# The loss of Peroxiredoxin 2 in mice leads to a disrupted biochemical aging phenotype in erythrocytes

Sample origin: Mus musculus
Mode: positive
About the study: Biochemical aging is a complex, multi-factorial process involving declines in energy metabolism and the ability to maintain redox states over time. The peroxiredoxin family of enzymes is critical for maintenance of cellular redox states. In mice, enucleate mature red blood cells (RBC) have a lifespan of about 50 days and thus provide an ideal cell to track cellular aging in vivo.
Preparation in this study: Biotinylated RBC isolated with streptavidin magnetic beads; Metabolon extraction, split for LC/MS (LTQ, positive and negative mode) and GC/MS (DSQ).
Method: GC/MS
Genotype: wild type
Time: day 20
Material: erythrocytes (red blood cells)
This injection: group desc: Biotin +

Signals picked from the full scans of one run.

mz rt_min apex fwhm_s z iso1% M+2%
97.0 17.97 1.1e5 4 - - -
339.5 17.98 6.8e4 2 - - -
163.1 17.98 6.6e4 1 - - -
67.1 17.98 6.1e4 1 - - -
279.2 17.98 1.1e5 1 - - -
431.1 17.98 1.0e5 2 - - -
416.2 17.98 6.3e4 1 - - -
146.5 17.98 2.1e5 3 - - -
117.0 17.99 1.0e5 4 - - -
178.9 17.99 6.0e4 2 - - -
131.3 17.99 6.1e4 2 - - -
239.1 18.00 7.8e4 1 - - -
194.2 18.00 1.0e5 2 - - -
165.1 18.00 6.7e4 1 - - -
357.0 18.01 1.2e5 2 - - -
248.9 18.01 8.3e4 3 - - -
269.1 18.01 5.9e4 2 - - -
96.0 18.02 2.5e5 15 - - -
428.7 18.02 1.4e5 1 - - -
176.3 18.02 8.6e4 2 - - -
